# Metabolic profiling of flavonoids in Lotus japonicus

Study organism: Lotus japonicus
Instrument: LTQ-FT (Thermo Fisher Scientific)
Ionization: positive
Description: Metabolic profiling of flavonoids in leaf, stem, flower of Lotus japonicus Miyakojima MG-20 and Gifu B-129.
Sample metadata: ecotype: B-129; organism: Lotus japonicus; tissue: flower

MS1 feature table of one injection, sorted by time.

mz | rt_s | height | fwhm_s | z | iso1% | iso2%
379.8900 | 1314 | 4.4e3 | 54 | - | - | -
1146.7553 | 1318 | 2.8e4 | 79 | 1 | 52 | -
818.9833 | 1318 | 1.8e4 | 32 | - | - | -
1118.6820 | 1318 | 1.5e4 | 126 | - | - | -
820.9799 | 1318 | 8.2e3 | 22 | - | - | -
1146.7106 | 1318 | 4.6e3 | 18 | - | - | -
551.3362 | 1318 | 4.0e3 | 57 | - | - | -
551.8453 | 1318 | 4.0e3 | 39 | - | - | -
814.9886 | 1321 | 2.4e4 | 58 | 1 | 26 | 98
378.0301 | 1321 | 1.5e4 | 25 | - | - | -
224.1856 | 1321 | 8.9e3 | 65 | - | - | -
559.3545 | 1321 | 5.4e3 | 47 | - | - | -
380.2204 | 1321 | 5.1e3 | 32 | - | - | -
1101.6290 | 1321 | 4.3e3 | 58 | - | - | -
1139.7205 | 1321 | 4.1e3 | 25 | - | - | -
266.2326 | 1325 | 3.4e4 | 39 | - | - | -
552.3552 | 1325 | 7.0e3 | 39 | - | - | -
367.2381 | 1325 | 5.5e3 | 40 | - | - | -
288.1078 | 1332 | 5.5e3 | 18 | - | - | -
516.1763 | 1335 | 1.6e4 | 18 | - | - | -
294.2637 | 1339 | 2.0e4 | 25 | - | - | -
235.1804 | 1339 | 2.0e4 | 33 | - | - | -
328.2485 | 1339 | 9.3e3 | 15 | - | - | -
287.1613 | 1343 | 7.8e3 | 25 | - | - | -
282.0945 | 1347 | 2.8e4 | 39 | - | - | -
280.9224 | 1347 | 6.0e3 | 50 | - | - | -
271.1881 | 1350 | 3.4e4 | 40 | - | - | -
377.0419 | 1350 | 2.1e4 | 21 | - | - | -
281.1731 | 1350 | 3.9e3 | 50 | - | - | -
266.2326 | 1354 | 3.7e4 | 25 | 1 | 17 | -
1120.7307 | 1354 | 2.6e4 | 164 | - | - | -
821.4084 | 1354 | 7.6e3 | 15 | - | - | -
385.1416 | 1357 | 1.8e4 | 18 | - | - | -
551.8550 | 1357 | 1.6e4 | 54 | - | - | -
559.3624 | 1357 | 1.2e4 | 111 | - | - | -
405.4609 | 1361 | 8.7e3 | 29 | - | - | -
818.4144 | 1361 | 7.9e3 | 32 | - | - | -
403.6739 | 1364 | 2.7e4 | 21 | - | - | -
664.7953 | 1364 | 2.7e4 | 21 | 2 | 92 | -
544.2204 | 1364 | 2.4e4 | 21 | - | - | -
374.8996 | 1364 | 1.7e4 | 130 | - | - | -
301.0861 | 1364 | 1.6e4 | 18 | - | - | -
271.3605 | 1364 | 1.3e4 | 32 | - | - | -
563.3451 | 1364 | 7.7e3 | 21 | - | - | -
672.7694 | 1368 | 3.2e4 | 18 | 2 | 47 | -
423.6461 | 1368 | 3.2e4 | 25 | - | - | -
272.6164 | 1368 | 3.1e4 | 14 | - | - | -
534.2253 | 1368 | 2.3e4 | 21 | - | - | -
271.1097 | 1368 | 2.2e4 | 21 | - | - | -
336.3927 | 1368 | 1.9e4 | 21 | - | - | -
360.1503 | 1368 | 1.8e4 | 59 | - | - | -
567.2148 | 1368 | 1.8e4 | 22 | - | - | -
554.1970 | 1368 | 1.6e4 | 18 | - | - | -
562.8364 | 1368 | 1.6e4 | 106 | - | - | -
250.2095 | 1368 | 1.1e4 | 54 | - | - | -
280.9197 | 1368 | 9.5e3 | 139 | - | - | -
540.2768 | 1371 | 3.1e4 | 18 | - | - | -
365.1057 | 1371 | 2.9e4 | 25 | - | - | -
271.3629 | 1371 | 2.7e4 | 21 | - | - | -
272.6137 | 1371 | 1.9e4 | 14 | - | - | -
267.1180 | 1371 | 1.4e4 | 18 | - | - | -
1110.6684 | 1371 | 1.4e4 | 73 | - | - | -
550.2000 | 1371 | 1.4e4 | 22 | - | - | -
205.8296 | 1371 | 6.2e3 | 25 | - | - | -
556.2041 | 1375 | 2.5e4 | 18 | - | - | -
609.2590 | 1375 | 1.1e4 | 32 | - | - | -
203.0934 | 1375 | 9.1e3 | 52 | - | - | -
410.6551 | 1379 | 3.3e4 | 45 | - | - | -
671.7770 | 1379 | 2.5e4 | 32 | - | - | -
533.2272 | 1379 | 2.5e4 | 36 | - | - | -
446.1636 | 1379 | 2.4e4 | 29 | - | - | -
374.8956 | 1379 | 1.9e4 | 105 | - | - | -
541.2056 | 1379 | 1.7e4 | 32 | - | - | -
405.2114 | 1379 | 1.0e4 | 25 | - | - | -
304.6410 | 1382 | 3.3e4 | 63 | 2 | 39 | -
203.0949 | 1382 | 7.6e3 | 42 | - | - | -
569.8191 | 1386 | 9.4e3 | 37 | - | - | -
367.2354 | 1390 | 5.6e3 | 24 | - | - | -
266.2325 | 1393 | 3.6e4 | 23 | - | - | -
607.2023 | 1393 | 1.1e4 | 20 | - | - | -
261.1164 | 1393 | 9.7e3 | 19 | - | - | -
281.1704 | 1393 | 6.4e3 | 53 | - | - | -
235.1805 | 1397 | 2.2e4 | 72 | - | - | -
550.8411 | 1397 | 1.2e4 | 30 | 2 | 98 | -
1124.7428 | 1397 | 1.0e4 | 136 | - | - | -
250.2093 | 1397 | 9.4e3 | 57 | - | - | -
280.9195 | 1397 | 9.0e3 | 57 | - | - | -
271.1879 | 1402 | 3.5e4 | 16 | - | - | -
1124.6094 | 1402 | 1.5e4 | 129 | 1 | 49 | -
294.2637 | 1402 | 1.4e4 | 26 | - | - | -
380.0324 | 1405 | 3.1e4 | 199 | - | - | -
284.1106 | 1405 | 2.5e4 | 22 | - | - | -
1147.7585 | 1405 | 2.1e4 | 93 | - | - | -
559.8641 | 1405 | 1.0e4 | 88 | - | - | -
817.9897 | 1405 | 9.1e3 | 14 | - | - | -
224.1857 | 1405 | 9.0e3 | 52 | - | - | -
1141.6115 | 1405 | 6.9e3 | 38 | - | - | -
378.0303 | 1410 | 1.7e4 | 89 | - | - | -
207.1592 | 1410 | 8.0e3 | 45 | - | - | -
530.1920 | 1412 | 2.8e4 | 15 | - | - | -
540.6130 | 1412 | 1.4e4 | 34 | - | - | -
405.2080 | 1412 | 1.4e4 | 73 | - | - | -
261.1162 | 1412 | 8.8e3 | 33 | - | - | -
378.0452 | 1412 | 4.3e3 | 33 | - | - | -
367.5697 | 1412 | 3.6e3 | 41 | - | - | -
563.3446 | 1416 | 7.6e3 | 91 | - | - | -
367.2300 | 1416 | 7.2e3 | 96 | - | - | -
271.1879 | 1420 | 3.7e4 | 18 | - | - | -
1118.6819 | 1420 | 1.6e4 | 89 | - | - | -
1126.6447 | 1420 | 1.1e4 | 132 | - | - | -
203.0948 | 1420 | 6.7e3 | 73 | - | - | -
1148.7608 | 1420 | 4.7e3 | 19 | - | - | -
591.1503 | 1424 | 2.2e4 | 19 | - | - | -
811.3960 | 1424 | 9.3e3 | 104 | - | - | -
818.9142 | 1424 | 8.0e3 | 58 | - | - | -
559.3549 | 1424 | 7.9e3 | 85 | - | - | -
375.2290 | 1424 | 5.0e3 | 95 | - | - | -
1102.5653 | 1424 | 3.4e3 | 30 | - | - | -
738.2036 | 1427 | 1.7e4 | 23 | - | - | -
1105.7045 | 1427 | 5.0e3 | 37 | - | - | -
561.8573 | 1431 | 7.4e3 | 91 | - | - | -
441.2083 | 1435 | 2.4e4 | 15 | - | - | -
446.1634 | 1435 | 1.7e4 | 15 | - | - | -
1123.7885 | 1435 | 7.4e3 | 61 | - | - | -
595.1452 | 1439 | 2.5e4 | 23 | - | - | -
570.8287 | 1439 | 1.5e4 | 53 | - | - | -
562.8363 | 1439 | 1.3e4 | 31 | - | - | -
391.2844 | 1439 | 9.9e3 | 84 | - | - | -
899.1755 | 1439 | 6.1e3 | 15 | - | - | -
207.1591 | 1443 | 7.5e3 | 98 | - | - | -
1124.5283 | 1443 | 4.8e3 | 23 | - | - | -
280.9198 | 1447 | 1.1e4 | 87 | - | - | -
300.2016 | 1447 | 8.2e3 | 38 | - | - | -
570.3145 | 1447 | 5.9e3 | 65 | - | - | -
1123.5430 | 1447 | 5.5e3 | 76 | - | - | -
294.2640 | 1454 | 1.7e4 | 56 | - | - | -
1119.6841 | 1454 | 1.4e4 | 58 | 1 | 28 | -
1121.7330 | 1454 | 1.2e4 | 38 | - | - | -
272.1913 | 1458 | 9.2e3 | 36 | - | - | -
562.3596 | 1458 | 5.2e3 | 58 | - | - | -
551.8550 | 1462 | 1.3e4 | 80 | - | - | -
282.0949 | 1466 | 2.8e4 | 34 | 1 | 28 | -
386.6077 | 1466 | 1.9e4 | 11 | - | - | -
811.1705 | 1466 | 1.2e4 | 19 | - | - | -
379.0386 | 1471 | 1.9e4 | 131 | - | - | -
562.3340 | 1473 | 3.3e4 | 271 | - | - | -
235.1805 | 1473 | 3.0e4 | 26 | - | - | -
294.2641 | 1473 | 2.0e4 | 28 | - | - | -
1124.6122 | 1473 | 1.5e4 | 83 | - | - | -
559.3628 | 1473 | 1.3e4 | 104 | - | - | -
551.8547 | 1473 | 1.1e4 | 72 | - | - | -
643.1513 | 1477 | 3.6e4 | 26 | - | - | -
821.9085 | 1482 | 1.3e4 | 41 | - | - | -
551.3423 | 1482 | 9.2e3 | 45 | - | - | -
281.1709 | 1482 | 6.0e3 | 117 | - | - | -
569.8274 | 1485 | 3.1e4 | 29 | - | - | -
810.3930 | 1485 | 2.7e4 | 445 | 2 | 77 | -
652.8945 | 1485 | 2.4e4 | 13 | - | - | -
1142.6609 | 1485 | 2.2e4 | 26 | - | - | -
609.2602 | 1485 | 1.5e4 | 26 | - | - | -
367.2374 | 1485 | 1.5e4 | 32 | - | - | -
569.8171 | 1485 | 1.4e4 | 18 | - | - | -
1306.7323 | 1485 | 1.0e4 | 13 | - | - | -
799.2337 | 1485 | 1.0e4 | 24 | - | - | -
203.0951 | 1485 | 7.1e3 | 53 | - | - | -
1141.6170 | 1485 | 6.9e3 | 30 | - | - | -
411.2493 | 1488 | 3.5e4 | 17 | - | - | -
405.2082 | 1488 | 1.7e4 | 110 | - | - | -
405.4591 | 1488 | 1.4e4 | 197 | - | - | -
817.2676 | 1492 | 1.7e4 | 15 | - | - | -
305.1424 | 1492 | 1.2e4 | 114 | - | - | -
789.2099 | 1495 | 2.4e4 | 15 | - | - | -
1123.7987 | 1495 | 4.9e3 | 23 | - | - | -
376.0327 | 1499 | 1.5e4 | 15 | - | - | -
297.5821 | 1503 | 6.8e3 | 46 | - | - | -
252.2169 | 1503 | 5.8e3 | 27 | - | - | -
235.1805 | 1507 | 2.5e4 | 74 | - | - | -
635.1589 | 1507 | 1.6e4 | 42 | - | - | -
803.2253 | 1511 | 3.0e4 | 15 | - | - | -
617.1483 | 1511 | 2.4e4 | 57 | - | - | -
294.2639 | 1511 | 2.0e4 | 75 | - | - | -
613.1638 | 1511 | 9.9e3 | 57 | - | - | -
297.5834 | 1515 | 7.9e3 | 46 | - | - | -
267.2359 | 1515 | 7.7e3 | 49 | - | - | -
360.1502 | 1515 | 7.5e3 | 57 | - | - | -
203.0953 | 1515 | 5.9e3 | 34 | - | - | -
380.0266 | 1515 | 4.9e3 | 23 | - | - | -
1123.6059 | 1518 | 2.2e4 | 72 | - | - | -
279.1551 | 1518 | 1.6e4 | 69 | - | - | -
298.0686 | 1518 | 7.7e3 | 42 | - | - | -
331.1016 | 1522 | 1.7e4 | 11 | - | - | -
305.1431 | 1522 | 9.4e3 | 137 | - | - | -
569.8186 | 1522 | 8.2e3 | 61 | - | - | -
1203.4386 | 1522 | 6.9e3 | 23 | - | - | -
281.1701 | 1522 | 5.7e3 | 61 | - | - | -
282.0948 | 1526 | 2.6e4 | 61 | - | - | -
596.1698 | 1526 | 2.5e4 | 64 | - | - | -
377.0415 | 1526 | 2.1e4 | 46 | - | - | -
1118.6822 | 1526 | 1.8e4 | 106 | - | - | -
595.1541 | 1526 | 1.5e4 | 46 | - | - | -
1103.6627 | 1526 | 1.2e4 | 194 | - | - | -
551.3438 | 1526 | 7.9e3 | 42 | - | - | -
375.2341 | 1526 | 7.5e3 | 67 | - | - | -
224.1856 | 1526 | 7.4e3 | 57 | - | - | -
270.1371 | 1526 | 5.5e3 | 53 | - | - | -
378.0305 | 1530 | 1.9e4 | 42 | - | - | -
812.9923 | 1533 | 9.7e3 | 53 | - | - | -
405.7082 | 1533 | 4.9e3 | 50 | - | - | -
271.1880 | 1537 | 3.0e4 | 19 | - | - | -
562.8361 | 1537 | 1.3e4 | 153 | - | - | -
718.2926 | 1537 | 1.1e4 | 26 | - | - | -
1126.6449 | 1537 | 9.8e3 | 110 | - | - | -
1155.2794 | 1537 | 7.3e3 | 15 | - | - | -
1123.5488 | 1537 | 6.0e3 | 91 | - | - | -
318.1186 | 1541 | 3.1e4 | 15 | - | - | -
643.1513 | 1541 | 3.0e4 | 26 | - | - | -
304.6409 | 1541 | 2.5e4 | 173 | - | - | -
757.2195 | 1541 | 9.7e3 | 23 | - | - | -
563.3455 | 1541 | 8.3e3 | 65 | - | - | -
236.1839 | 1545 | 6.6e3 | 36 | - | - | -
203.0953 | 1545 | 6.1e3 | 108 | - | - | -
1102.6594 | 1549 | 2.9e4 | 394 | - | - | -
540.6127 | 1549 | 1.5e4 | 116 | - | - | -
551.8551 | 1549 | 1.5e4 | 42 | - | - | -
281.1710 | 1552 | 7.5e3 | 124 | - | - | -
1087.6798 | 1556 | 7.6e3 | 30 | - | - | -
1120.6788 | 1556 | 5.1e3 | 42 | - | - | -
811.3967 | 1560 | 1.3e4 | 111 | - | - | -
1010.2731 | 1560 | 1.2e4 | 17 | - | - | -
207.1591 | 1560 | 6.2e3 | 36 | - | - | -
280.9230 | 1560 | 6.1e3 | 35 | - | - | -
203.0928 | 1560 | 5.7e3 | 88 | - | - | -
224.7346 | 1560 | 4.8e3 | 35 | - | - | -
405.7044 | 1560 | 2.5e3 | 31 | - | - | -
344.2281 | 1564 | 1.7e4 | 27 | - | - | -
289.5740 | 1564 | 1.4e4 | 13 | - | - | -
540.9472 | 1564 | 1.1e4 | 97 | - | - | -
367.2298 | 1564 | 7.0e3 | 78 | - | - | -
994.2772 | 1568 | 2.0e4 | 16 | - | - | -
349.1835 | 1568 | 1.5e4 | 20 | - | - | -
313.5780 | 1568 | 1.0e4 | 16 | - | - | -
649.1380 | 1571 | 3.2e4 | 16 | - | - | -
282.0949 | 1571 | 1.8e4 | 51 | - | - | -
627.1430 | 1571 | 1.6e4 | 16 | - | - | -
818.9145 | 1571 | 7.8e3 | 78 | - | - | -
1118.6468 | 1571 | 4.7e3 | 60 | - | - | -
367.5731 | 1571 | 3.9e3 | 31 | - | - | -
627.1859 | 1571 | 3.1e3 | 12 | - | - | -
552.3541 | 1573 | 8.5e3 | 46 | - | - | -
1124.8162 | 1573 | 3.7e3 | 23 | - | - | -
378.0445 | 1576 | 3.9e3 | 49 | - | - | -
858.2670 | 1580 | 1.9e4 | 31 | - | - | -
381.0358 | 1580 | 8.8e3 | 68 | - | - | -
821.4065 | 1580 | 7.5e3 | 24 | - | - | -
1148.7621 | 1580 | 7.3e3 | 56 | - | - | -
367.5690 | 1580 | 4.5e3 | 124 | - | - | -
284.1105 | 1584 | 8.6e3 | 28 | - | - | -
551.8461 | 1584 | 6.0e3 | 104 | - | - | -
1123.6057 | 1587 | 2.3e4 | 25 | - | - | -
279.1552 | 1591 | 1.0e4 | 39 | - | - | -
429.2098 | 1591 | 9.2e3 | 23 | - | - | -
789.2091 | 1595 | 3.2e4 | 18 | - | - | -
465.1029 | 1595 | 2.7e4 | 13 | - | - | -
405.7098 | 1595 | 5.3e3 | 136 | - | - | -
367.5645 | 1595 | 4.6e3 | 116 | - | - | -
270.1390 | 1595 | 4.3e3 | 48 | - | - | -
313.5756 | 1599 | 1.3e4 | 14 | - | - | -
476.1766 | 1599 | 1.3e4 | 12 | - | - | -
1101.7536 | 1599 | 5.8e3 | 28 | - | - | -
313.5783 | 1601 | 2.9e4 | 14 | - | - | -
786.1661 | 1601 | 1.8e4 | 11 | - | - | -
235.1807 | 1601 | 1.8e4 | 22 | - | - | -
368.0953 | 1601 | 1.7e4 | 14 | - | - | -
209.0536 | 1601 | 8.7e3 | 11 | - | - | -
1124.7898 | 1601 | 6.0e3 | 24 | - | - | -
209.0522 | 1601 | 5.4e3 | 12 | - | - | -
324.5697 | 1601 | 5.2e3 | 12 | - | - | -
363.1400 | 1604 | 3.2e4 | 14 | - | - | -
294.2640 | 1604 | 2.2e4 | 75 | - | - | -
1171.2718 | 1604 | 1.7e4 | 14 | 1 | 44 | -
261.1162 | 1604 | 6.5e3 | 48 | - | - | -
281.1672 | 1604 | 3.6e3 | 22 | - | - | -
224.1857 | 1607 | 1.1e4 | 49 | - | - | -
367.2296 | 1607 | 6.6e3 | 54 | - | - | -
224.7350 | 1609 | 5.4e3 | 66 | - | - | -
379.0388 | 1613 | 1.9e4 | 120 | - | - | -
1146.7083 | 1613 | 4.6e3 | 29 | - | - | -
434.2023 | 1615 | 3.3e4 | 13 | - | - | -
657.1669 | 1615 | 2.1e4 | 17 | - | - | -
399.1653 | 1615 | 1.9e4 | 17 | - | - | -
1282.3420 | 1615 | 1.5e4 | 19 | - | - | -
439.1511 | 1615 | 1.1e4 | 13 | - | - | -
207.1591 | 1615 | 8.4e3 | 115 | - | - | -
378.0303 | 1619 | 1.8e4 | 36 | - | - | -
305.1426 | 1619 | 9.9e3 | 72 | - | - | -
1126.6448 | 1619 | 9.8e3 | 25 | - | - | -
297.5817 | 1619 | 6.1e3 | 71 | - | - | -
203.0950 | 1619 | 5.9e3 | 46 | - | - | -
405.7113 | 1619 | 4.1e3 | 23 | - | - | -
786.1663 | 1623 | 3.7e4 | 15 | - | - | -
376.1605 | 1623 | 2.6e4 | 15 | - | - | -
1118.6820 | 1623 | 1.4e4 | 42 | - | - | -
1103.6629 | 1623 | 1.0e4 | 43 | - | - | -
1124.5367 | 1623 | 3.3e3 | 22 | - | - | -
741.2054 | 1627 | 1.8e4 | 19 | - | - | -
370.6110 | 1627 | 1.1e4 | 28 | - | - | -
250.2095 | 1627 | 9.4e3 | 41 | - | - | -
267.2356 | 1627 | 7.8e3 | 89 | - | - | -
559.3685 | 1627 | 6.8e3 | 41 | - | - | -
370.6131 | 1630 | 1.5e4 | 15 | - | - | -
281.4186 | 1630 | 4.3e3 | 15 | - | - | -
883.2087 | 1635 | 3.2e4 | 20 | 1 | 64 | -
294.2639 | 1635 | 1.9e4 | 30 | - | - | -
406.1583 | 1635 | 1.8e4 | 21 | - | - | -
1124.6119 | 1635 | 1.6e4 | 25 | - | - | -
305.0658 | 1635 | 1.3e4 | 15 | - | - | -
1105.7078 | 1635 | 7.1e3 | 41 | - | - | -
569.8182 | 1635 | 6.2e3 | 21 | - | - | -
449.1013 | 1635 | 6.1e3 | 48 | - | - | -
235.1804 | 1638 | 2.8e4 | 19 | - | - | -
489.1005 | 1638 | 1.4e4 | 10 | - | - | -
1123.5239 | 1638 | 5.0e3 | 44 | - | - | -
513.2180 | 1640 | 1.8e4 | 23 | - | - | -
563.3455 | 1640 | 8.9e3 | 109 | - | - | -
433.1282 | 1643 | 2.8e4 | 15 | - | - | -
1155.2763 | 1643 | 1.5e4 | 46 | 1 | 80 | -
216.5674 | 1643 | 1.2e4 | 13 | - | - | -
216.5661 | 1643 | 9.2e3 | 13 | - | - | -
610.1764 | 1643 | 8.4e3 | 31 | - | - | -
559.3538 | 1643 | 7.1e3 | 217 | - | - | -
818.9137 | 1645 | 7.5e3 | 37 | - | - | -
617.1483 | 1648 | 2.1e4 | 79 | 1 | 41 | -
281.1705 | 1648 | 9.1e3 | 71 | - | - | -
298.5899 | 1648 | 8.2e3 | 13 | - | - | -
411.1376 | 1650 | 2.9e4 | 16 | - | - | -
294.2639 | 1650 | 2.0e4 | 19 | - | - | -
389.1554 | 1650 | 1.6e4 | 12 | - | - | -
627.1557 | 1650 | 1.4e4 | 24 | - | - | -
405.2102 | 1650 | 1.1e4 | 51 | - | - | -
1204.4418 | 1650 | 7.7e3 | 37 | - | - | -
287.1621 | 1650 | 6.3e3 | 29 | - | - | -
619.1638 | 1653 | 3.6e4 | 16 | - | - | -
235.1805 | 1653 | 2.7e4 | 28 | - | - | -
964.2708 | 1653 | 2.7e4 | 14 | - | - | -
1002.3400 | 1653 | 2.5e4 | 14 | - | - | -
579.1713 | 1653 | 2.5e4 | 24 | 1 | 41 | -
800.1829 | 1653 | 1.5e4 | 11 | - | - | -
595.1546 | 1653 | 1.4e4 | 66 | 1 | 39 | 96
1000.3223 | 1653 | 1.4e4 | 26 | - | - | -
267.2358 | 1653 | 9.2e3 | 22 | - | - | -
381.0356 | 1653 | 9.0e3 | 29 | - | - | -
1140.6113 | 1653 | 7.5e3 | 32 | - | - | -
223.4627 | 1653 | 7.5e3 | 19 | - | - | -
224.1856 | 1653 | 7.4e3 | 11 | - | - | -
375.2262 | 1653 | 6.5e3 | 54 | - | - | -
406.1813 | 1653 | 3.4e3 | 24 | - | - | -
374.8918 | 1655 | 1.6e4 | 499 | 3 | 56 | -
1123.8008 | 1655 | 6.3e3 | 69 | - | - | -
633.1432 | 1658 | 3.1e4 | 9 | - | - | -
374.5652 | 1658 | 2.4e4 | 393 | 3 | 63 | -
635.1585 | 1658 | 1.8e4 | 39 | - | - | -
854.2713 | 1658 | 1.6e4 | 12 | - | - | -
305.5810 | 1658 | 1.4e4 | 14 | - | - | -
1203.4393 | 1658 | 9.9e3 | 51 | - | - | -
280.9237 | 1658 | 8.2e3 | 42 | - | - | -
570.3330 | 1658 | 7.3e3 | 26 | - | - | -
1101.6283 | 1658 | 6.1e3 | 27 | - | - | -
449.1010 | 1658 | 5.0e3 | 20 | - | - | -
367.5701 | 1658 | 4.4e3 | 32 | - | - | -
1124.7852 | 1658 | 4.1e3 | 27 | - | - | -
614.1801 | 1662 | 2.1e4 | 62 | - | - | -
562.8349 | 1662 | 1.3e4 | 30 | - | - | -
381.1330 | 1665 | 2.0e4 | 17 | - | - | -
386.0880 | 1665 | 1.8e4 | 14 | - | - | -
297.5833 | 1665 | 1.0e4 | 42 | - | - | -
397.5954 | 1665 | 6.3e3 | 14 | - | - | -
386.6035 | 1667 | 3.3e4 | 17 | 2 | 40 | -
294.2640 | 1667 | 1.8e4 | 11 | - | - | -
257.7405 | 1667 | 1.6e4 | 17 | 3 | 29 | -
792.6891 | 1667 | 1.5e4 | 11 | - | - | -
277.1394 | 1667 | 1.4e4 | 42 | - | - | -
397.5988 | 1667 | 1.4e4 | 17 | - | - | -
1381.4873 | 1667 | 1.4e4 | 14 | - | - | -
257.7370 | 1667 | 1.3e4 | 14 | 3 | 36 | -
919.2730 | 1667 | 1.3e4 | 17 | - | - | -
257.7385 | 1667 | 1.3e4 | 17 | 3 | 37 | -
1197.5219 | 1667 | 9.0e3 | 11 | - | - | -
795.1748 | 1670 | 1.6e4 | 25 | - | - | -
811.1693 | 1670 | 1.4e4 | 20 | - | - | -
815.9921 | 1670 | 1.3e4 | 50 | - | - | -
203.0951 | 1670 | 6.0e3 | 52 | - | - | -
481.1319 | 1672 | 3.3e4 | 17 | - | - | -
235.1805 | 1672 | 2.7e4 | 19 | - | - | -
864.3077 | 1672 | 1.7e4 | 14 | - | - | -
817.9898 | 1672 | 1.5e4 | 38 | - | - | -
393.2097 | 1672 | 1.3e4 | 14 | - | - | -
818.4134 | 1672 | 1.0e4 | 26 | - | - | -
579.1386 | 1672 | 8.3e3 | 21 | - | - | -
609.2592 | 1672 | 5.3e3 | 23 | - | - | -
1123.6067 | 1675 | 2.1e4 | 36 | - | - | -
